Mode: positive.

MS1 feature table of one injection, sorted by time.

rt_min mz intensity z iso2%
3.06 114.968 1.2e1 - -
3.09 111.016 2.3e1 - -
3.09 115.960 1.3e1 - -
3.10 253.112 3.5e1 - -
3.10 128.948 4.4e1 - -
3.11 229.149 6.3e1 - -
3.12 177.048 1.0e1 - -
3.13 157.078 4.3e1 - -
3.15 112.013 1.3e1 - -
3.15 145.926 1.0e1 - -
3.15 157.994 1.5e1 - -
3.15 111.983 1.3e1 - -
3.18 113.960 5.1e1 - -
3.18 361.061 1.1e1 - -
3.20 209.083 2.2e1 - -
3.21 146.056 4.8e1 - -
3.21 128.946 3.0e1 - -
3.21 159.086 2.5e1 - -
3.21 112.953 1.1e1 - -
3.21 303.133 1.7e1 - -
3.22 593.182 6.3e1 - -
3.22 186.954 2.9e1 - -
3.23 406.119 3.3e1 - -
3.23 787.163 1.0e1 - -
3.24 111.015 2.0e1 - -
3.26 145.926 1.6e1 - -
3.29 112.009 1.1e1 - -
3.30 111.983 1.4e1 - -
3.31 114.966 1.2e1 - -
3.32 141.952 3.2e1 - -
3.33 700.140 2.0e1 - -
3.34 112.958 1.6e1 - -
3.34 262.139 1.4e1 - -
3.36 730.153 1.2e1 - -
3.37 209.150 2.8e1 - -
3.37 195.061 2.4e1 - -
3.37 263.135 1.6e1 - -
3.37 232.163 1.3e1 - -
3.37 112.015 1.0e1 - -
3.37 425.042 2.1e1 - -
3.38 464.163 6.6e1 - -
3.39 130.960 3.8e1 - -
3.39 500.054 2.2e1 - -
3.41 743.182 1.1e1 - -
3.42 112.952 1.0e1 - -
3.44 236.929 1.2e1 - -
3.46 113.961 5.0e1 - -
3.47 114.969 1.0e1 - -
3.49 128.948 4.8e1 - -
3.50 158.000 1.7e1 - -
3.50 159.963 1.0e1 - -
3.52 179.064 1.0e1 - -
3.54 457.102 5.1e1 - -
3.55 404.112 1.1e1 - -
3.56 163.095 2.0e1 - -
3.58 186.949 2.5e1 - -
3.60 1161.277 3.0e1 - -
3.61 613.119 5.8e1 - -
3.61 693.062 3.5e1 - -
3.64 141.956 3.0e1 - -
3.65 551.115 1.5e1 - -
3.66 112.016 1.1e1 - -
3.68 130.963 4.8e1 - -
3.68 113.963 4.7e1 - -
3.70 655.165 1.8e1 - -
3.70 743.172 1.5e1 - -
3.71 263.134 1.6e1 - -
3.74 112.955 1.5e1 - -
3.75 113.960 4.3e1 - -
3.79 681.047 6.0e1 1 -
3.79 265.148 5.2e1 - -
3.79 600.094 2.3e1 - -
3.80 635.050 6.2e1 - -
3.80 1794.297 3.3e1 1 -
3.80 586.942 1.8e1 - -
3.81 1183.245 5.1e1 - -
3.81 338.541 3.2e1 - -
3.81 924.601 2.6e1 - -
3.81 1217.168 3.4e1 - -
3.81 619.087 2.7e1 - -
3.81 675.074 2.2e1 - -
3.81 423.171 1.7e1 - -
3.81 615.120 1.6e1 - -
3.82 583.489 6.5e1 - -
3.82 680.056 6.5e1 - -
3.83 597.127 5.5e1 - -
3.83 1186.197 1.5e1 - -
3.83 925.615 1.2e1 - -
3.84 727.184 1.3e1 - -
3.84 112.951 1.2e1 - -
3.86 609.087 3.4e1 - -
3.86 492.104 1.9e1 - -
3.87 1199.173 2.8e1 - -
3.88 177.048 5.0e1 - -
3.88 189.120 1.9e1 - -
3.88 225.136 1.5e1 - -
3.89 587.119 5.7e1 - -
3.91 472.227 2.4e1 - -
3.92 662.046 1.1e1 - -
3.93 411.187 4.2e1 - -
3.93 1276.200 2.2e1 - -
3.94 609.132 6.6e1 - -
3.94 627.133 2.4e1 - -
3.94 478.191 1.4e1 - -
3.96 111.015 2.7e1 - -
3.96 115.960 1.2e1 - -
3.96 154.978 1.1e1 - -
3.97 186.950 2.4e1 - -
3.99 334.122 2.8e1 - -
4.00 113.960 5.5e1 1 -
4.01 154.986 1.2e1 - -
4.01 139.986 1.1e1 - -
4.03 209.149 2.9e1 - -
4.03 110.009 1.1e1 - -
4.03 652.787 5.9e1 2 -
4.04 447.106 2.5e1 - -
4.04 127.033 2.3e1 - -
4.05 307.094 1.8e1 - -
4.06 591.594 5.4e1 - -
4.07 569.132 6.2e1 - -
4.07 594.099 1.4e1 - -
4.07 1718.385 1.1e1 - -
4.08 592.090 6.5e1 2 -
4.08 665.056 6.1e1 - -
4.08 727.187 2.4e1 - -
4.08 603.098 4.5e1 - -
4.08 565.702 4.1e1 - -
4.08 330.540 3.1e1 - -
4.10 593.101 3.7e1 - -
4.10 1631.284 1.9e1 - -
4.11 611.147 6.2e1 - -
4.11 662.068 1.2e1 - -
4.12 169.048 1.9e1 - -
4.13 1066.143 6.8e1 1 -
4.13 481.082 4.4e1 - -
4.13 151.035 3.4e1 - -
4.14 177.050 1.9e1 - -
4.14 111.018 2.8e1 - -
4.15 330.534 1.3e1 - -
4.16 592.603 1.3e1 - -
4.16 1159.304 1.0e1 - -
4.18 583.112 3.9e1 - -
4.18 322.161 3.4e1 - -
4.19 573.104 5.1e1 - -
4.19 583.121 3.7e1 - -
4.19 112.012 1.0e1 - -
4.20 536.140 4.3e1 - -
4.20 639.164 1.9e1 - -
4.20 157.994 1.4e1 - -
4.21 757.215 2.2e1 - -
4.21 483.131 1.0e1 - -
4.22 186.953 2.5e1 - -
4.22 695.062 1.1e1 - -
4.23 139.012 1.0e1 - -
4.24 130.963 4.7e1 - -
4.24 611.146 2.6e1 - -
4.24 111.977 1.4e1 - -
4.25 237.186 4.9e1 - -
4.25 158.001 1.5e1 - -
4.26 1110.182 2.1e1 - -
4.29 1784.424 5.7e1 - -
4.29 633.113 4.6e1 - -
4.29 529.022 3.9e1 - -
4.29 1227.228 2.9e1 - -
4.29 610.147 1.3e1 - -
4.30 618.131 5.7e1 - -
4.30 531.027 1.0e1 - -
4.30 627.135 1.0e1 - -
4.31 945.636 2.4e1 - -
4.31 593.134 1.2e1 - -
4.32 279.167 3.0e1 - -
4.32 287.051 1.5e1 - -
4.33 141.955 3.2e1 - -
4.33 186.950 2.8e1 - -
4.33 612.169 1.0e1 - -
4.35 481.220 6.4e1 - -
4.36 581.142 2.7e1 - -
4.36 671.161 1.3e1 - -
4.36 207.061 1.3e1 - -
4.38 577.139 2.9e1 - -
4.39 586.229 4.6e1 - -
4.39 533.195 3.5e1 - -
4.39 105.030 3.2e1 - -
4.39 614.252 1.5e1 - -
4.40 111.016 3.3e1 - -
4.40 567.167 2.6e1 - -
4.41 115.962 1.0e1 - -
4.41 1305.255 3.1e1 - -
4.41 157.999 1.4e1 - -
4.44 1212.195 6.0e1 - -
4.44 633.064 1.5e1 - -
4.45 742.048 2.1e1 - -
4.45 471.173 1.0e1 - -
4.46 635.052 5.6e1 - -
4.47 607.174 1.8e1 - -
4.47 114.967 1.2e1 - -
4.49 141.954 3.5e1 - -
4.49 736.732 3.4e1 - -
4.51 737.395 2.5e1 - -
4.52 597.134 3.2e1 - -
